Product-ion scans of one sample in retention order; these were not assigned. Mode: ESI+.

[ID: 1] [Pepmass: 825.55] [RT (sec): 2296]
m/z 129.91 | int 361
m/z 184.07 | int 500
m/z 749.97 | int 513
m/z 785.13 | int 368
m/z 795.49 | int 375
m/z 821.58 | int 395
m/z 821.63 | int 479
m/z 825.57 | int 444
m/z 825.58 | int 999
m/z 825.71 | int 402

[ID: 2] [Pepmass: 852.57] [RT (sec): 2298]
m/z 184.07 | int 513
m/z 197.07 | int 513
m/z 345.88 | int 610
m/z 601.51 | int 672
m/z 608.75 | int 477
m/z 725.49 | int 521
m/z 762.84 | int 521
m/z 785.60 | int 539
m/z 807.98 | int 601
m/z 852.57 | int 999

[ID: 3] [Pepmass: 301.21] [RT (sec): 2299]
m/z 53.12 | int 753
m/z 91.05 | int 768
m/z 160.98 | int 768
m/z 184.90 | int 707
m/z 251.51 | int 999
m/z 265.11 | int 615
m/z 299.16 | int 692
m/z 300.88 | int 630
m/z 301.15 | int 999
m/z 301.22 | int 722

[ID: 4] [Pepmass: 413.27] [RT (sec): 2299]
m/z 108.56 | int 398
m/z 161.10 | int 288
m/z 224.10 | int 306
m/z 242.30 | int 294
m/z 345.23 | int 313
m/z 368.41 | int 306
m/z 379.32 | int 313
m/z 396.38 | int 276
m/z 413.20 | int 362
m/z 413.26 | int 999

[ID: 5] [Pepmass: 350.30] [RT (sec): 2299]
m/z 127.08 | int 446
m/z 239.11 | int 380
m/z 254.12 | int 253
m/z 295.29 | int 253
m/z 304.26 | int 326
m/z 318.64 | int 273
m/z 350.18 | int 426
m/z 350.26 | int 273
m/z 350.30 | int 999
m/z 350.33 | int 366

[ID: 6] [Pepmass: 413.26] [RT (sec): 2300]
m/z 130.16 | int 367
m/z 186.14 | int 467
m/z 231.08 | int 513
m/z 271.17 | int 449
m/z 274.18 | int 431
m/z 301.14 | int 449
m/z 301.87 | int 367
m/z 314.22 | int 550
m/z 393.06 | int 403
m/z 413.27 | int 999

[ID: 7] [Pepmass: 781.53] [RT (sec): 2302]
m/z 146.98 | int 214
m/z 164.00 | int 160
m/z 182.02 | int 155
m/z 184.07 | int 345
m/z 297.69 | int 152
m/z 638.56 | int 219
m/z 725.53 | int 190
m/z 778.52 | int 175
m/z 781.53 | int 999
m/z 781.60 | int 227

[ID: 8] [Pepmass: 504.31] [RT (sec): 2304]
m/z 106.06 | int 395
m/z 226.94 | int 411
m/z 254.15 | int 475
m/z 324.87 | int 435
m/z 341.31 | int 419
m/z 423.27 | int 395
m/z 433.71 | int 387
m/z 478.91 | int 387
m/z 504.30 | int 846
m/z 504.36 | int 999

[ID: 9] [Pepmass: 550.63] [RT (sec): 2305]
m/z 104.11 | int 112
m/z 134.09 | int 94
m/z 184.08 | int 364
m/z 185.99 | int 114
m/z 209.06 | int 108
m/z 286.20 | int 117
m/z 298.34 | int 248
m/z 548.29 | int 152
m/z 550.38 | int 485
m/z 550.63 | int 999

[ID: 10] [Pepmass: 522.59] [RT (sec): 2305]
m/z 170.12 | int 220
m/z 184.07 | int 610
m/z 322.89 | int 220
m/z 465.23 | int 241
m/z 465.34 | int 207
m/z 519.31 | int 216
m/z 522.30 | int 626
m/z 522.39 | int 245
m/z 522.60 | int 999
m/z 522.88 | int 229

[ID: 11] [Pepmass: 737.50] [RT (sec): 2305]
m/z 120.97 | int 218
m/z 134.99 | int 226
m/z 245.06 | int 210
m/z 267.98 | int 214
m/z 409.51 | int 210
m/z 464.95 | int 259
m/z 599.48 | int 271
m/z 734.57 | int 210
m/z 737.50 | int 999
m/z 737.57 | int 251

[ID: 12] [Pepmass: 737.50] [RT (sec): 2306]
m/z 246.15 | int 217
m/z 332.94 | int 213
m/z 345.19 | int 213
m/z 361.23 | int 221
m/z 418.76 | int 225
m/z 513.33 | int 221
m/z 667.51 | int 313
m/z 735.49 | int 225
m/z 737.50 | int 999
m/z 737.61 | int 313

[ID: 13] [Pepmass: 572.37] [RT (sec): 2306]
m/z 158.96 | int 258
m/z 245.13 | int 293
m/z 299.33 | int 276
m/z 418.21 | int 304
m/z 513.38 | int 253
m/z 540.32 | int 281
m/z 570.34 | int 281
m/z 570.83 | int 264
m/z 572.36 | int 999
m/z 572.46 | int 339

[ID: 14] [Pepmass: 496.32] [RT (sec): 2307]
m/z 158.96 | int 620
m/z 223.13 | int 459
m/z 226.71 | int 395
m/z 226.95 | int 999
m/z 362.92 | int 443
m/z 417.86 | int 403
m/z 425.26 | int 580
m/z 426.27 | int 524
m/z 494.33 | int 451
m/z 494.56 | int 532

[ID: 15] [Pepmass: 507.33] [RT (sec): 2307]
m/z 109.10 | int 107
m/z 350.75 | int 124
m/z 367.32 | int 244
m/z 372.21 | int 109
m/z 461.28 | int 111
m/z 489.38 | int 124
m/z 490.32 | int 111
m/z 504.30 | int 271
m/z 505.33 | int 212
m/z 507.33 | int 999

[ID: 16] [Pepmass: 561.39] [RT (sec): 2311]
m/z 58.93 | int 390
m/z 184.90 | int 347
m/z 288.92 | int 369
m/z 368.01 | int 333
m/z 426.27 | int 411
m/z 468.88 | int 390
m/z 558.37 | int 411
m/z 559.40 | int 581
m/z 561.35 | int 361
m/z 561.39 | int 999

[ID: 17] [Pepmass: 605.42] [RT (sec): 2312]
m/z 120.97 | int 452
m/z 253.12 | int 478
m/z 279.15 | int 504
m/z 305.24 | int 452
m/z 467.38 | int 443
m/z 535.43 | int 469
m/z 582.96 | int 426
m/z 602.47 | int 452
m/z 603.40 | int 999
m/z 605.43 | int 851

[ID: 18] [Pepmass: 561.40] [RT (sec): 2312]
m/z 133.09 | int 229
m/z 146.99 | int 273
m/z 199.00 | int 249
m/z 221.08 | int 224
m/z 262.90 | int 219
m/z 398.88 | int 313
m/z 425.26 | int 283
m/z 491.22 | int 278
m/z 559.38 | int 298
m/z 561.40 | int 999

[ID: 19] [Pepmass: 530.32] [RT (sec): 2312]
m/z 195.00 | int 471
m/z 363.17 | int 439
m/z 443.27 | int 577
m/z 482.37 | int 577
m/z 495.84 | int 479
m/z 527.37 | int 999
m/z 527.41 | int 779
m/z 528.39 | int 447
m/z 530.31 | int 779
m/z 530.36 | int 479

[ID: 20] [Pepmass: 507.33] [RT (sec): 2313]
m/z 162.01 | int 289
m/z 276.30 | int 283
m/z 294.19 | int 331
m/z 301.21 | int 305
m/z 368.32 | int 310
m/z 388.37 | int 289
m/z 504.32 | int 454
m/z 505.29 | int 283
m/z 505.32 | int 347
m/z 507.33 | int 999

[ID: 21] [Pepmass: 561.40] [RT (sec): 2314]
m/z 218.91 | int 306
m/z 425.26 | int 272
m/z 426.22 | int 292
m/z 444.88 | int 272
m/z 486.21 | int 279
m/z 496.85 | int 285
m/z 515.31 | int 292
m/z 558.45 | int 285
m/z 559.37 | int 503
m/z 561.41 | int 999

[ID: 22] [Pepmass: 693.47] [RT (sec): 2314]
m/z 239.24 | int 417
m/z 311.30 | int 755
m/z 348.78 | int 425
m/z 421.26 | int 448
m/z 650.43 | int 425
m/z 689.02 | int 440
m/z 691.56 | int 417
m/z 693.40 | int 480
m/z 693.47 | int 999
m/z 693.55 | int 472

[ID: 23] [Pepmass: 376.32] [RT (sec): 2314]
m/z 264.61 | int 274
m/z 308.22 | int 248
m/z 309.24 | int 228
m/z 331.61 | int 176
m/z 345.16 | int 254
m/z 356.32 | int 217
m/z 374.29 | int 264
m/z 376.25 | int 518
m/z 376.31 | int 999
m/z 376.38 | int 166

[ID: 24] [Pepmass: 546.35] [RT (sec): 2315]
m/z 107.37 | int 588
m/z 298.35 | int 511
m/z 331.26 | int 566
m/z 335.17 | int 555
m/z 461.76 | int 544
m/z 481.25 | int 533
m/z 510.34 | int 566
m/z 546.34 | int 766
m/z 546.38 | int 810
m/z 546.42 | int 999

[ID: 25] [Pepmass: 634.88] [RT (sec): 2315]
m/z 226.95 | int 999
m/z 251.64 | int 504
m/z 295.23 | int 521
m/z 322.88 | int 410
m/z 362.93 | int 897
m/z 430.92 | int 461
m/z 466.26 | int 512
m/z 498.91 | int 837
m/z 633.11 | int 487
m/z 634.66 | int 529

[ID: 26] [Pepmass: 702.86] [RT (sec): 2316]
m/z 158.97 | int 721
m/z 184.07 | int 547
m/z 226.95 | int 999
m/z 313.27 | int 626
m/z 430.92 | int 785
m/z 431.92 | int 531
m/z 498.91 | int 491
m/z 563.54 | int 500
m/z 566.88 | int 595
m/z 639.47 | int 484

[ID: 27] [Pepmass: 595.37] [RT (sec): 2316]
m/z 159.14 | int 512
m/z 484.83 | int 537
m/z 526.29 | int 655
m/z 560.82 | int 420
m/z 568.59 | int 420
m/z 576.57 | int 588
m/z 591.37 | int 437
m/z 592.36 | int 999
m/z 592.87 | int 437
m/z 595.38 | int 554

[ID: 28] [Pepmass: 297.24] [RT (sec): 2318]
m/z 96.52 | int 509
m/z 145.08 | int 435
m/z 148.99 | int 333
m/z 158.96 | int 444
m/z 159.97 | int 398
m/z 208.66 | int 527
m/z 225.15 | int 389
m/z 226.95 | int 342
m/z 297.20 | int 537
m/z 297.24 | int 999

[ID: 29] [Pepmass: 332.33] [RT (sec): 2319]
m/z 91.05 | int 290
m/z 129.99 | int 254
m/z 163.02 | int 260
m/z 218.88 | int 266
m/z 240.27 | int 449
m/z 240.30 | int 242
m/z 250.89 | int 254
m/z 330.31 | int 319
m/z 332.22 | int 319
m/z 332.33 | int 999

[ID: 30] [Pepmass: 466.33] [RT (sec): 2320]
m/z 131.08 | int 220
m/z 294.32 | int 239
m/z 312.33 | int 291
m/z 392.29 | int 244
m/z 397.26 | int 229
m/z 399.27 | int 349
m/z 463.30 | int 263
m/z 464.32 | int 507
m/z 464.35 | int 282
m/z 466.32 | int 999

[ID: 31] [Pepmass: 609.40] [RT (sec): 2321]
m/z 132.99 | int 217
m/z 135.00 | int 400
m/z 150.24 | int 269
m/z 287.12 | int 207
m/z 445.35 | int 226
m/z 474.93 | int 245
m/z 577.37 | int 207
m/z 605.72 | int 278
m/z 606.43 | int 207
m/z 609.40 | int 999

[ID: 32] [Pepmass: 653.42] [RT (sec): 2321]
m/z 147.06 | int 338
m/z 184.07 | int 392
m/z 242.92 | int 338
m/z 346.18 | int 377
m/z 649.43 | int 453
m/z 650.41 | int 522
m/z 650.43 | int 469
m/z 650.54 | int 353
m/z 651.37 | int 515
m/z 653.41 | int 999

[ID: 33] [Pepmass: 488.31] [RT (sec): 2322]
m/z 135.00 | int 319
m/z 244.89 | int 413
m/z 261.14 | int 449
m/z 308.90 | int 630
m/z 351.32 | int 333
m/z 367.33 | int 326
m/z 485.29 | int 420
m/z 485.79 | int 362
m/z 486.36 | int 413
m/z 488.32 | int 999

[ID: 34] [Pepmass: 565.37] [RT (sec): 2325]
m/z 217.08 | int 218
m/z 226.95 | int 270
m/z 362.93 | int 436
m/z 409.78 | int 210
m/z 421.76 | int 210
m/z 430.91 | int 389
m/z 517.52 | int 178
m/z 533.35 | int 186
m/z 563.36 | int 202
m/z 565.37 | int 999

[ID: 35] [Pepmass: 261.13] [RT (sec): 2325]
m/z 84.81 | int 281
m/z 151.11 | int 359
m/z 178.98 | int 320
m/z 214.02 | int 312
m/z 223.21 | int 367
m/z 226.63 | int 382
m/z 259.02 | int 320
m/z 259.11 | int 312
m/z 261.03 | int 359
m/z 261.13 | int 999

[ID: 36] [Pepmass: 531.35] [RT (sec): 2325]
m/z 104.10 | int 281
m/z 135.00 | int 270
m/z 202.99 | int 304
m/z 468.29 | int 304
m/z 485.10 | int 304
m/z 529.33 | int 331
m/z 529.37 | int 999
m/z 531.32 | int 486
m/z 531.34 | int 331
m/z 531.38 | int 596

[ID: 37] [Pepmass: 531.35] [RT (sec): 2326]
m/z 105.11 | int 430
m/z 329.15 | int 330
m/z 467.21 | int 369
m/z 513.34 | int 423
m/z 515.31 | int 361
m/z 529.27 | int 346
m/z 529.38 | int 400
m/z 531.34 | int 999
m/z 531.40 | int 338
m/z 531.44 | int 500

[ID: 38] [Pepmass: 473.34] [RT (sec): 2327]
m/z 121.03 | int 354
m/z 129.99 | int 333
m/z 137.00 | int 446
m/z 176.90 | int 376
m/z 226.95 | int 432
m/z 371.24 | int 361
m/z 444.88 | int 369
m/z 460.18 | int 369
m/z 471.43 | int 369
m/z 473.35 | int 999

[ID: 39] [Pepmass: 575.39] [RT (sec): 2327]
m/z 167.98 | int 281
m/z 285.82 | int 366
m/z 449.30 | int 300
m/z 504.47 | int 320
m/z 510.29 | int 999
m/z 572.31 | int 320
m/z 573.39 | int 333
m/z 573.45 | int 444
m/z 573.52 | int 340
m/z 575.40 | int 470

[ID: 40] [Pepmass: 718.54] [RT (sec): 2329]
m/z 135.10 | int 390
m/z 158.96 | int 406
m/z 283.50 | int 484
m/z 371.17 | int 398
m/z 425.33 | int 406
m/z 577.52 | int 695
m/z 579.52 | int 570
m/z 612.39 | int 429
m/z 649.44 | int 999
m/z 650.45 | int 453

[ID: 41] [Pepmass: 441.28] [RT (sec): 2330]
m/z 173.08 | int 298
m/z 305.12 | int 234
m/z 343.89 | int 245
m/z 367.26 | int 263
m/z 412.29 | int 386
m/z 438.21 | int 257
m/z 438.51 | int 240
m/z 439.26 | int 310
m/z 439.34 | int 240
m/z 441.29 | int 999

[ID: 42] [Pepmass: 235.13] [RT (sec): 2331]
m/z 107.90 | int 264
m/z 162.50 | int 50
m/z 210.90 | int 330
m/z 212.00 | int 347
m/z 214.57 | int 83
m/z 222.89 | int 305
m/z 233.11 | int 314
m/z 235.04 | int 264
m/z 235.13 | int 999

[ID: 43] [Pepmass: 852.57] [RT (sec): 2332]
m/z 371.17 | int 496
m/z 446.13 | int 448
m/z 470.03 | int 431
m/z 510.29 | int 551
m/z 760.79 | int 559
m/z 784.58 | int 551
m/z 789.51 | int 687
m/z 809.44 | int 431
m/z 850.68 | int 431
m/z 852.56 | int 999

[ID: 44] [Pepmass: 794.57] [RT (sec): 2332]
m/z 164.16 | int 433
m/z 170.23 | int 496
m/z 179.11 | int 425
m/z 185.08 | int 606
m/z 195.10 | int 440
m/z 308.21 | int 480
m/z 655.56 | int 999
m/z 747.83 | int 543
m/z 790.53 | int 425
m/z 794.57 | int 677

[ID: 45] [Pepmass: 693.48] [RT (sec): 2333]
m/z 165.09 | int 266
m/z 181.09 | int 227
m/z 311.29 | int 489
m/z 316.46 | int 249
m/z 410.25 | int 270
m/z 512.35 | int 218
m/z 649.07 | int 214
m/z 691.46 | int 393
m/z 693.47 | int 510
m/z 693.48 | int 999

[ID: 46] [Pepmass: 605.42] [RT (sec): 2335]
m/z 142.92 | int 146
m/z 218.11 | int 171
m/z 269.13 | int 149
m/z 331.21 | int 138
m/z 332.95 | int 171
m/z 582.69 | int 157
m/z 603.42 | int 160
m/z 603.42 | int 151
m/z 605.43 | int 999
m/z 605.51 | int 171

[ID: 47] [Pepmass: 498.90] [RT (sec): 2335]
m/z 54.58 | int 338
m/z 147.12 | int 360
m/z 158.97 | int 676
m/z 226.95 | int 999
m/z 286.39 | int 367
m/z 362.93 | int 668
m/z 362.96 | int 573
m/z 365.20 | int 353
m/z 496.31 | int 823
m/z 499.10 | int 360

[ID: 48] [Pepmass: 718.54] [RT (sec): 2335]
m/z 97.82 | int 385
m/z 109.10 | int 999
m/z 158.97 | int 359
m/z 303.20 | int 340
m/z 308.91 | int 424
m/z 341.30 | int 359
m/z 577.53 | int 483
m/z 585.94 | int 379
m/z 718.52 | int 398
m/z 718.56 | int 529

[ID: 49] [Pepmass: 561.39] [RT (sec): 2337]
m/z 104.01 | int 231
m/z 226.95 | int 281
m/z 287.63 | int 190
m/z 294.98 | int 198
m/z 374.48 | int 264
m/z 387.17 | int 190
m/z 536.99 | int 227
m/z 559.35 | int 231
m/z 559.38 | int 223
m/z 561.39 | int 999

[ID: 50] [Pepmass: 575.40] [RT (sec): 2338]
m/z 123.11 | int 276
m/z 146.12 | int 270
m/z 158.97 | int 281
m/z 167.98 | int 292
m/z 390.86 | int 359
m/z 457.24 | int 270
m/z 573.40 | int 784
m/z 573.41 | int 375
m/z 573.51 | int 287
m/z 575.40 | int 999

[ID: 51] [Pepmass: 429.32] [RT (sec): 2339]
m/z 149.06 | int 161
m/z 158.97 | int 228
m/z 165.09 | int 249
m/z 174.09 | int 193
m/z 218.46 | int 245
m/z 226.95 | int 768
m/z 228.97 | int 182
m/z 259.06 | int 158
m/z 311.29 | int 154
m/z 429.32 | int 999

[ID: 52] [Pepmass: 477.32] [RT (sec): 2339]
m/z 95.34 | int 245
m/z 121.01 | int 265
m/z 135.01 | int 326
m/z 270.98 | int 245
m/z 339.12 | int 245
m/z 407.34 | int 250
m/z 474.37 | int 423
m/z 475.30 | int 280
m/z 475.47 | int 265
m/z 477.31 | int 999

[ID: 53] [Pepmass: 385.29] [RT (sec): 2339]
m/z 189.03 | int 300
m/z 207.17 | int 293
m/z 225.05 | int 306
m/z 282.98 | int 360
m/z 324.01 | int 333
m/z 368.67 | int 300
m/z 378.32 | int 313
m/z 382.70 | int 313
m/z 385.20 | int 300
m/z 385.30 | int 999

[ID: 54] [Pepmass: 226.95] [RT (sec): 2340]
m/z 90.98 | int 410
m/z 91.05 | int 606
m/z 119.09 | int 572
m/z 156.08 | int 427
m/z 158.96 | int 435
m/z 183.02 | int 521
m/z 184.09 | int 410
m/z 185.11 | int 504
m/z 203.14 | int 999
m/z 212.15 | int 529

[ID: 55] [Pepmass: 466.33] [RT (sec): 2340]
m/z 95.09 | int 307
m/z 135.01 | int 297
m/z 263.16 | int 262
m/z 279.44 | int 282
m/z 294.31 | int 599
m/z 401.27 | int 935
m/z 426.32 | int 307
m/z 452.32 | int 406
m/z 463.30 | int 277
m/z 466.33 | int 999

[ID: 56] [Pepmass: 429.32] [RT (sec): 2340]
m/z 61.90 | int 216
m/z 158.96 | int 621
m/z 214.99 | int 221
m/z 226.95 | int 980
m/z 228.13 | int 249
m/z 244.17 | int 212
m/z 296.27 | int 230
m/z 377.48 | int 276
m/z 427.31 | int 221
m/z 429.32 | int 999

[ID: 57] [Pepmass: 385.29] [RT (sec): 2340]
m/z 88.10 | int 212
m/z 232.12 | int 188
m/z 307.27 | int 178
m/z 317.20 | int 128
m/z 382.28 | int 168
m/z 383.28 | int 353
m/z 383.32 | int 135
m/z 385.22 | int 165
m/z 385.30 | int 999
m/z 385.36 | int 178

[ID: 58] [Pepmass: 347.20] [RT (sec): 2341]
m/z 97.29 | int 424
m/z 201.04 | int 220
m/z 251.16 | int 250
m/z 280.10 | int 197
m/z 304.26 | int 295
m/z 308.98 | int 272
m/z 310.39 | int 121
m/z 315.21 | int 310
m/z 345.25 | int 696
m/z 347.21 | int 999

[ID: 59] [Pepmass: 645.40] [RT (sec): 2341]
m/z 184.08 | int 745
m/z 217.04 | int 500
m/z 469.37 | int 447
m/z 470.38 | int 614
m/z 579.42 | int 421
m/z 645.40 | int 999
m/z 645.44 | int 579
m/z 645.49 | int 526
m/z 645.55 | int 517
m/z 645.61 | int 561

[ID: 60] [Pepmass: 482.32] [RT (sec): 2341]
m/z 74.04 | int 602
m/z 100.11 | int 722
m/z 131.09 | int 542
m/z 246.09 | int 626
m/z 270.26 | int 554
m/z 347.20 | int 999
m/z 365.23 | int 554
m/z 471.33 | int 614
m/z 482.28 | int 662
m/z 482.33 | int 710

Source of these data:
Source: Mus musculus
Mass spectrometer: maXis
Material: intestine
Data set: Autism MIA mouse model 20140808
Keywords: proteomics
